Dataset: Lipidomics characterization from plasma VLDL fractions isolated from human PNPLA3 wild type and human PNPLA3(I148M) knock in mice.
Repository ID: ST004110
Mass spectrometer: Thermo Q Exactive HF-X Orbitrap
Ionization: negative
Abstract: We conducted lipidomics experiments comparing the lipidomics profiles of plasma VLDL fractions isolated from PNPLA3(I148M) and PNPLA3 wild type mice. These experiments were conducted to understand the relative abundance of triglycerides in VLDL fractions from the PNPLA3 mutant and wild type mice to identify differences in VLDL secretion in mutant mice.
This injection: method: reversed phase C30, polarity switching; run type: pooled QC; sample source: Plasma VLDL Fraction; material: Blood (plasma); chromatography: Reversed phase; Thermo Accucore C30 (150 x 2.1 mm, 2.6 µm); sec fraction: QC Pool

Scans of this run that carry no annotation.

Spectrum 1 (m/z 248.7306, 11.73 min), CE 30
BEGIN PEAKS
154.973 -> I=100
END PEAKS

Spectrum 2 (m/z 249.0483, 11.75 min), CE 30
BEGIN PEAKS
248.901 -> I=1
248.943 -> I=1
248.950 -> I=1
248.973 -> I=100
249.004 -> I=1
END PEAKS

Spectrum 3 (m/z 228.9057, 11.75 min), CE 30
BEGIN PEAKS
68.995 -> I=26
112.985 -> I=100
196.916 -> I=46
228.906 -> I=25
END PEAKS

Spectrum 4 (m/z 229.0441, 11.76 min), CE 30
BEGIN PEAKS
68.994 -> I=28
112.984 -> I=100
196.916 -> I=46
END PEAKS

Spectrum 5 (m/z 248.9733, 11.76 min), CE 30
BEGIN PEAKS
154.973 -> I=1
248.973 -> I=100
END PEAKS

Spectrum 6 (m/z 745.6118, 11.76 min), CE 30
BEGIN PEAKS
109.850 -> I=100
143.102 -> I=83
149.145 -> I=94
462.109 -> I=94
END PEAKS

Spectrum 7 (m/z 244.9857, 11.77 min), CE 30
BEGIN PEAKS
118.923 -> I=32
180.989 -> I=100
END PEAKS

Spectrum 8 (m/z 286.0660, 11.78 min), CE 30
BEGIN PEAKS
68.994 -> I=24
77.968 -> I=3
96.033 -> I=4
106.985 -> I=13
112.127 -> I=4
112.984 -> I=100
183.913 -> I=10
208.781 -> I=4
217.980 -> I=8
224.826 -> I=8
END PEAKS

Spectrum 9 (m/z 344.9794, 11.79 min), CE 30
BEGIN PEAKS
68.995 -> I=15
77.995 -> I=9
83.982 -> I=9
83.985 -> I=11
85.988 -> I=9
97.964 -> I=10
107.003 -> I=11
112.985 -> I=13
280.983 -> I=100
309.320 -> I=12
END PEAKS

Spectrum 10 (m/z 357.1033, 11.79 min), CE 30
BEGIN PEAKS
68.994 -> I=24
112.984 -> I=100
END PEAKS

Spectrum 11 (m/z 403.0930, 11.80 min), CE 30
BEGIN PEAKS
53.902 -> I=3
66.922 -> I=3
100.932 -> I=57
112.985 -> I=4
115.920 -> I=100
158.975 -> I=61
221.985 -> I=7
221.998 -> I=16
280.190 -> I=3
END PEAKS

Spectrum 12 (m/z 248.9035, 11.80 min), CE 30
BEGIN PEAKS
248.900 -> I=1
248.943 -> I=1
248.949 -> I=1
248.973 -> I=100
248.997 -> I=1
END PEAKS

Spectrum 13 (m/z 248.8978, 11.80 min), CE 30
BEGIN PEAKS
248.901 -> I=1
248.943 -> I=1
248.949 -> I=1
248.973 -> I=100
248.997 -> I=1
249.004 -> I=1
END PEAKS

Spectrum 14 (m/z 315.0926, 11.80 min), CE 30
BEGIN PEAKS
68.994 -> I=23
112.985 -> I=100
221.780 -> I=8
221.791 -> I=4
END PEAKS

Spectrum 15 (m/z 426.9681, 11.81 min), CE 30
BEGIN PEAKS
68.994 -> I=18
80.964 -> I=98
112.984 -> I=54
221.766 -> I=70
221.781 -> I=33
240.053 -> I=18
292.359 -> I=25
406.962 -> I=96
425.419 -> I=17
426.968 -> I=100
END PEAKS

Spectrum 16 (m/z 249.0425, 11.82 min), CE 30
BEGIN PEAKS
248.943 -> I=1
248.949 -> I=1
248.973 -> I=100
248.997 -> I=1
249.004 -> I=1
249.046 -> I=1
END PEAKS

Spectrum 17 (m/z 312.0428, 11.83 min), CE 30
BEGIN PEAKS
67.906 -> I=4
68.995 -> I=15
79.939 -> I=4
82.012 -> I=3
102.114 -> I=5
112.985 -> I=100
131.120 -> I=4
261.298 -> I=4
280.859 -> I=4
END PEAKS

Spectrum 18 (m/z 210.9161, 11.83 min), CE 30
BEGIN PEAKS
100.933 -> I=3
112.984 -> I=12
115.919 -> I=4
116.929 -> I=100
210.916 -> I=62
END PEAKS

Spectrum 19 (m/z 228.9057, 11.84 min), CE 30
BEGIN PEAKS
68.994 -> I=28
112.984 -> I=100
196.916 -> I=43
228.906 -> I=23
END PEAKS

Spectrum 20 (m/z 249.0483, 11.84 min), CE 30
BEGIN PEAKS
248.943 -> I=1
248.950 -> I=1
248.974 -> I=100
249.004 -> I=1
249.046 -> I=1
END PEAKS

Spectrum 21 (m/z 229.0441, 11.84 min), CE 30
BEGIN PEAKS
68.994 -> I=29
112.984 -> I=100
196.916 -> I=43
END PEAKS

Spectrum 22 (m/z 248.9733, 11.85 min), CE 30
BEGIN PEAKS
248.943 -> I=1
248.950 -> I=1
248.973 -> I=100
249.004 -> I=1
249.049 -> I=1
END PEAKS

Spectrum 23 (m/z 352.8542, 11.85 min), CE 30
BEGIN PEAKS
50.063 -> I=29
66.090 -> I=32
74.909 -> I=32
80.000 -> I=29
146.938 -> I=36
163.077 -> I=30
224.915 -> I=100
269.925 -> I=32
END PEAKS

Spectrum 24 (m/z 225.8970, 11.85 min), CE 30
BEGIN PEAKS
63.985 -> I=81
64.010 -> I=87
82.965 -> I=83
104.933 -> I=90
112.984 -> I=87
117.001 -> I=92
166.170 -> I=87
206.184 -> I=100
208.814 -> I=93
END PEAKS

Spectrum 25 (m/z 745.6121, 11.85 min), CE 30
BEGIN PEAKS
58.985 -> I=77
63.943 -> I=90
135.134 -> I=79
156.878 -> I=82
188.996 -> I=96
386.162 -> I=92
462.140 -> I=100
509.722 -> I=86
520.944 -> I=90
636.173 -> I=87
END PEAKS

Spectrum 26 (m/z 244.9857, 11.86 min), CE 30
BEGIN PEAKS
118.923 -> I=26
180.989 -> I=100
END PEAKS

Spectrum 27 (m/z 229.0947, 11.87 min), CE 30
BEGIN PEAKS
68.995 -> I=27
112.985 -> I=100
196.915 -> I=37
END PEAKS

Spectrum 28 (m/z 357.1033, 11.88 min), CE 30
BEGIN PEAKS
68.994 -> I=25
112.984 -> I=100
END PEAKS

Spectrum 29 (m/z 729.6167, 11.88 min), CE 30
BEGIN PEAKS
50.917 -> I=83
67.901 -> I=89
112.984 -> I=91
133.971 -> I=98
395.686 -> I=100
467.697 -> I=97
570.870 -> I=92
END PEAKS

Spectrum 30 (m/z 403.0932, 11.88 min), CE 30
BEGIN PEAKS
100.932 -> I=59
112.984 -> I=4
115.920 -> I=100
158.975 -> I=60
187.832 -> I=4
251.843 -> I=3
278.007 -> I=3
312.271 -> I=3
END PEAKS

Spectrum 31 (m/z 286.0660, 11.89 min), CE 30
BEGIN PEAKS
68.994 -> I=26
79.887 -> I=3
106.985 -> I=5
112.985 -> I=100
116.844 -> I=4
183.913 -> I=9
217.979 -> I=7
222.184 -> I=14
259.100 -> I=3
276.149 -> I=4
END PEAKS

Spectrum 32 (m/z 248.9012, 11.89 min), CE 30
BEGIN PEAKS
248.943 -> I=1
248.949 -> I=1
248.973 -> I=100
248.997 -> I=1
249.044 -> I=1
END PEAKS

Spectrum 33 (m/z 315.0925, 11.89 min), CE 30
BEGIN PEAKS
68.995 -> I=22
112.985 -> I=100
223.077 -> I=6
END PEAKS

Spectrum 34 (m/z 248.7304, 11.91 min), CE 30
BEGIN PEAKS
248.942 -> I=1
248.949 -> I=1
248.973 -> I=100
248.997 -> I=1
249.003 -> I=1
END PEAKS

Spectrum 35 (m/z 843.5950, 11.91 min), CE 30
BEGIN PEAKS
100.932 -> I=63
102.034 -> I=8
115.920 -> I=100
158.975 -> I=48
291.285 -> I=8
485.180 -> I=8
523.662 -> I=8
603.486 -> I=7
661.609 -> I=7
834.616 -> I=8
END PEAKS

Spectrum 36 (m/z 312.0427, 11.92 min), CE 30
BEGIN PEAKS
57.008 -> I=4
64.081 -> I=4
68.995 -> I=20
76.882 -> I=4
88.074 -> I=3
112.984 -> I=100
223.115 -> I=9
223.130 -> I=8
END PEAKS

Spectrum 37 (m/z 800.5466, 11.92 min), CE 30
BEGIN PEAKS
56.978 -> I=9
57.047 -> I=11
63.895 -> I=8
98.980 -> I=10
255.233 -> I=38
277.218 -> I=100
277.971 -> I=14
591.543 -> I=11
END PEAKS

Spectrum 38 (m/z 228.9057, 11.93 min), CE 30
BEGIN PEAKS
68.994 -> I=27
112.984 -> I=100
196.916 -> I=42
228.906 -> I=24
END PEAKS

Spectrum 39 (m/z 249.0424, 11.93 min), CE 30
BEGIN PEAKS
248.943 -> I=1
248.973 -> I=100
249.004 -> I=1
END PEAKS

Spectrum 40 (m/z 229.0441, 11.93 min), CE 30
BEGIN PEAKS
68.994 -> I=27
112.984 -> I=100
196.916 -> I=39
END PEAKS

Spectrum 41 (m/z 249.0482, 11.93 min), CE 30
BEGIN PEAKS
248.943 -> I=1
248.973 -> I=100
249.004 -> I=1
249.046 -> I=1
END PEAKS

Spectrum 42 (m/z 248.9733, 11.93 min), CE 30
BEGIN PEAKS
248.899 -> I=1
248.943 -> I=1
248.949 -> I=1
248.973 -> I=100
248.997 -> I=1
249.004 -> I=1
END PEAKS

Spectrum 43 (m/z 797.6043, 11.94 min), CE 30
BEGIN PEAKS
68.994 -> I=45
112.984 -> I=100
145.857 -> I=5
178.874 -> I=5
221.784 -> I=23
428.034 -> I=6
540.554 -> I=5
565.093 -> I=5
572.842 -> I=5
775.488 -> I=5
END PEAKS

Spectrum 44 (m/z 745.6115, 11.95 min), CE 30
BEGIN PEAKS
123.859 -> I=91
138.863 -> I=85
146.120 -> I=100
257.027 -> I=94
636.372 -> I=98
687.755 -> I=97
END PEAKS

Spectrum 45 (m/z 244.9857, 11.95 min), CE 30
BEGIN PEAKS
118.923 -> I=25
180.989 -> I=100
END PEAKS

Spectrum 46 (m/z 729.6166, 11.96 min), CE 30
BEGIN PEAKS
159.872 -> I=84
435.735 -> I=98
439.668 -> I=98
501.172 -> I=88
683.610 -> I=100
END PEAKS

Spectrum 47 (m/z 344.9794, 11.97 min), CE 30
BEGIN PEAKS
64.015 -> I=8
84.007 -> I=7
112.985 -> I=17
171.182 -> I=8
220.990 -> I=9
256.950 -> I=8
280.983 -> I=100
END PEAKS

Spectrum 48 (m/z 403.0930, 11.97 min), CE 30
BEGIN PEAKS
64.020 -> I=4
100.932 -> I=63
115.920 -> I=100
116.928 -> I=4
158.975 -> I=63
221.988 -> I=13
222.039 -> I=3
225.115 -> I=4
237.214 -> I=4
310.715 -> I=3
END PEAKS

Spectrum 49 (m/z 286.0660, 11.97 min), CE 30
BEGIN PEAKS
68.994 -> I=21
106.985 -> I=5
112.984 -> I=100
183.913 -> I=9
217.980 -> I=3
END PEAKS

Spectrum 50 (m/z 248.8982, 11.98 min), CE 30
BEGIN PEAKS
112.984 -> I=81
154.973 -> I=100
END PEAKS

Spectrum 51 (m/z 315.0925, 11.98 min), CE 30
BEGIN PEAKS
68.994 -> I=22
112.984 -> I=100
END PEAKS

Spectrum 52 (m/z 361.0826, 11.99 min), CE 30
BEGIN PEAKS
91.081 -> I=18
100.932 -> I=51
108.046 -> I=15
112.985 -> I=26
115.920 -> I=100
126.855 -> I=16
135.825 -> I=14
158.975 -> I=56
END PEAKS

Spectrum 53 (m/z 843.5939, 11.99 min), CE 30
BEGIN PEAKS
100.932 -> I=71
115.920 -> I=100
158.975 -> I=58
END PEAKS

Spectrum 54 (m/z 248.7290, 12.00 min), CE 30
BEGIN PEAKS
154.973 -> I=100
END PEAKS

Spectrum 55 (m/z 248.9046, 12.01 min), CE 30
BEGIN PEAKS
248.942 -> I=1
248.950 -> I=1
248.973 -> I=100
249.004 -> I=1
END PEAKS

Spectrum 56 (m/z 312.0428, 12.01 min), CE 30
BEGIN PEAKS
60.022 -> I=3
68.994 -> I=14
112.985 -> I=100
223.116 -> I=9
223.131 -> I=6
END PEAKS

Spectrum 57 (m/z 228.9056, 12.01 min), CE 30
BEGIN PEAKS
68.995 -> I=27
112.984 -> I=100
196.915 -> I=39
228.906 -> I=22
END PEAKS

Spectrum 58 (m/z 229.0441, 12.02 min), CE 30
BEGIN PEAKS
68.995 -> I=28
112.985 -> I=100
196.916 -> I=38
END PEAKS

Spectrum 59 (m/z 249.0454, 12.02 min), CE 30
BEGIN PEAKS
154.973 -> I=100
END PEAKS

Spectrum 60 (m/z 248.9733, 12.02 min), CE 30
BEGIN PEAKS
248.943 -> I=1
248.973 -> I=100
249.004 -> I=1
249.045 -> I=1
END PEAKS

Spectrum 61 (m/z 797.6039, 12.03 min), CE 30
BEGIN PEAKS
68.994 -> I=44
112.984 -> I=100
END PEAKS

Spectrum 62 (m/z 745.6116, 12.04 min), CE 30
BEGIN PEAKS
109.966 -> I=100
399.206 -> I=84
606.288 -> I=90
656.453 -> I=98
END PEAKS

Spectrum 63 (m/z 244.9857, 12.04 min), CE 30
BEGIN PEAKS
118.923 -> I=22
180.989 -> I=100
END PEAKS

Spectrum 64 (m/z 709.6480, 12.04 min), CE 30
BEGIN PEAKS
69.071 -> I=84
101.911 -> I=74
102.116 -> I=95
205.176 -> I=100
224.148 -> I=80
225.103 -> I=97
236.731 -> I=92
295.809 -> I=76
316.339 -> I=85
686.874 -> I=91
END PEAKS

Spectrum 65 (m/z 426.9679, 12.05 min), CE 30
BEGIN PEAKS
79.956 -> I=16
80.964 -> I=96
112.984 -> I=41
145.854 -> I=18
221.754 -> I=22
221.768 -> I=74
221.782 -> I=32
406.962 -> I=100
411.944 -> I=18
426.968 -> I=69
END PEAKS

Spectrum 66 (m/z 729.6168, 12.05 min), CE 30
BEGIN PEAKS
69.952 -> I=24
157.929 -> I=24
163.904 -> I=23
222.007 -> I=100
342.831 -> I=25
402.263 -> I=29
727.173 -> I=26
END PEAKS

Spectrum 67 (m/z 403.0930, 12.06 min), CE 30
BEGIN PEAKS
68.994 -> I=3
100.932 -> I=76
104.046 -> I=4
112.985 -> I=6
115.920 -> I=100
158.975 -> I=67
237.133 -> I=3
352.931 -> I=3
372.405 -> I=3
382.379 -> I=4
END PEAKS

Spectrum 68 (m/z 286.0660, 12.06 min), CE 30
BEGIN PEAKS
68.994 -> I=23
106.985 -> I=4
112.984 -> I=100
183.913 -> I=8
217.980 -> I=4
END PEAKS

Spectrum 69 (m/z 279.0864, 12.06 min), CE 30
BEGIN PEAKS
58.912 -> I=23
117.154 -> I=25
118.923 -> I=28
128.009 -> I=92
137.930 -> I=23
165.077 -> I=36
215.114 -> I=92
243.110 -> I=100
END PEAKS

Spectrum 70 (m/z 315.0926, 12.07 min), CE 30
BEGIN PEAKS
68.994 -> I=21
112.984 -> I=100
223.069 -> I=3
END PEAKS

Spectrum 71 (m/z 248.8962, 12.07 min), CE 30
BEGIN PEAKS
112.985 -> I=80
154.973 -> I=100
END PEAKS

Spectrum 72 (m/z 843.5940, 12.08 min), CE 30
BEGIN PEAKS
100.932 -> I=61
115.920 -> I=100
158.975 -> I=53
639.493 -> I=3
END PEAKS

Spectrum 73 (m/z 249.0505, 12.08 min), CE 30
BEGIN PEAKS
112.984 -> I=77
154.973 -> I=100
END PEAKS

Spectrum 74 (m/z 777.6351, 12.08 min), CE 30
BEGIN PEAKS
68.995 -> I=41
103.085 -> I=8
112.984 -> I=100
224.821 -> I=17
224.832 -> I=10
348.201 -> I=8
489.032 -> I=8
547.897 -> I=9
550.284 -> I=9
591.299 -> I=9
END PEAKS

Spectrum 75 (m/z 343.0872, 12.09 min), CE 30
BEGIN PEAKS
67.917 -> I=3
68.995 -> I=25
102.117 -> I=3
112.984 -> I=100
196.916 -> I=3
215.859 -> I=4
240.781 -> I=3
241.993 -> I=3
248.974 -> I=4
296.816 -> I=3
END PEAKS

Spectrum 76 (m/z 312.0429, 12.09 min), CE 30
BEGIN PEAKS
68.995 -> I=15
112.984 -> I=100
223.115 -> I=5
223.128 -> I=4
END PEAKS

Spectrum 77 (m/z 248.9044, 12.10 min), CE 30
BEGIN PEAKS
112.985 -> I=56
154.973 -> I=100
END PEAKS

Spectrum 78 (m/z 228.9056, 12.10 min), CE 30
BEGIN PEAKS
68.994 -> I=26
112.984 -> I=100
196.916 -> I=22
228.906 -> I=14
END PEAKS

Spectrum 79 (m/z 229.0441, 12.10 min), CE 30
BEGIN PEAKS
68.994 -> I=26
112.984 -> I=100
196.916 -> I=20
END PEAKS

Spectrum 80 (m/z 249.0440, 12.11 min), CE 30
BEGIN PEAKS
112.984 -> I=71
154.973 -> I=100
END PEAKS

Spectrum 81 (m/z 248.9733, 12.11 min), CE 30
BEGIN PEAKS
112.984 -> I=1
154.973 -> I=1
248.973 -> I=100
END PEAKS

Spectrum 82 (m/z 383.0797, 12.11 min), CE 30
BEGIN PEAKS
68.995 -> I=13
75.881 -> I=4
85.112 -> I=4
112.984 -> I=100
197.926 -> I=4
222.198 -> I=21
222.211 -> I=6
225.220 -> I=4
272.914 -> I=6
348.415 -> I=4
END PEAKS

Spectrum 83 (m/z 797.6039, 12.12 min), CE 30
BEGIN PEAKS
68.994 -> I=47
112.984 -> I=100
END PEAKS

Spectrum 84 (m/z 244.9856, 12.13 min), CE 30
BEGIN PEAKS
118.923 -> I=11
180.989 -> I=100
END PEAKS

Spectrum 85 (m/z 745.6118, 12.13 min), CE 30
BEGIN PEAKS
86.927 -> I=75
114.927 -> I=90
119.109 -> I=70
215.110 -> I=70
249.938 -> I=73
253.294 -> I=100
412.477 -> I=77
429.011 -> I=73
494.278 -> I=81
682.866 -> I=77
END PEAKS

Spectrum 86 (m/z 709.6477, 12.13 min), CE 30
BEGIN PEAKS
79.104 -> I=15
157.104 -> I=16
221.221 -> I=100
400.162 -> I=17
407.158 -> I=16
573.983 -> I=19
END PEAKS

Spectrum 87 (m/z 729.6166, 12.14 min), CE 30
BEGIN PEAKS
100.915 -> I=18
127.002 -> I=22
177.106 -> I=19
222.877 -> I=100
295.989 -> I=22
396.942 -> I=19
419.172 -> I=21
END PEAKS

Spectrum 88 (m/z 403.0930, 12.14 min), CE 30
BEGIN PEAKS
53.967 -> I=5
66.044 -> I=5
100.932 -> I=65
112.985 -> I=12
115.920 -> I=100
130.903 -> I=5
158.975 -> I=82
185.780 -> I=5
224.882 -> I=11
259.301 -> I=6
END PEAKS

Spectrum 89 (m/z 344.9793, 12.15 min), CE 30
BEGIN PEAKS
55.021 -> I=6
68.995 -> I=13
98.864 -> I=5
112.985 -> I=22
130.991 -> I=7
170.840 -> I=6
171.992 -> I=5
225.228 -> I=10
280.983 -> I=100
283.740 -> I=5
END PEAKS

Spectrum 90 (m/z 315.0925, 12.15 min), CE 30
BEGIN PEAKS
68.994 -> I=24
112.984 -> I=100
END PEAKS

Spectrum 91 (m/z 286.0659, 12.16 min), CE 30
BEGIN PEAKS
68.995 -> I=25
112.985 -> I=100
183.913 -> I=4
END PEAKS

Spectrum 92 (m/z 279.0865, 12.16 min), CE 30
BEGIN PEAKS
66.057 -> I=16
99.932 -> I=16
118.991 -> I=26
128.009 -> I=63
215.114 -> I=81
243.110 -> I=100
261.873 -> I=18
END PEAKS

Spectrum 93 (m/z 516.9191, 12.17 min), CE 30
BEGIN PEAKS
56.916 -> I=16
64.020 -> I=18
182.158 -> I=14
221.130 -> I=25
221.144 -> I=100
422.037 -> I=17
END PEAKS

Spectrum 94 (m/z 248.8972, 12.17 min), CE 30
BEGIN PEAKS
112.984 -> I=77
154.973 -> I=100
248.899 -> I=68
END PEAKS

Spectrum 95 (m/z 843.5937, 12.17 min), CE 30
BEGIN PEAKS
100.932 -> I=74
115.920 -> I=100
158.975 -> I=64
215.181 -> I=4
244.845 -> I=4
263.167 -> I=4
616.273 -> I=4
653.491 -> I=5
732.341 -> I=4
END PEAKS

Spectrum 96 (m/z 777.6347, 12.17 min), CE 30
BEGIN PEAKS
68.995 -> I=57
112.984 -> I=100
154.026 -> I=6
221.225 -> I=27
221.238 -> I=10
233.921 -> I=5
253.767 -> I=5
285.877 -> I=5
616.851 -> I=5
752.593 -> I=5
END PEAKS

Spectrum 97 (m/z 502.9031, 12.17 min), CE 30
BEGIN PEAKS
63.885 -> I=22
78.967 -> I=20
166.202 -> I=17
185.016 -> I=17
221.218 -> I=100
221.233 -> I=33
324.980 -> I=20
END PEAKS

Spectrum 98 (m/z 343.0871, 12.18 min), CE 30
BEGIN PEAKS
68.995 -> I=23
112.985 -> I=100
END PEAKS

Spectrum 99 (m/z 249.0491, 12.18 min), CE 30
BEGIN PEAKS
112.984 -> I=92
154.973 -> I=100
END PEAKS

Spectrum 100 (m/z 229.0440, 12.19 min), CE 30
BEGIN PEAKS
68.994 -> I=27
112.984 -> I=100
196.915 -> I=10
END PEAKS
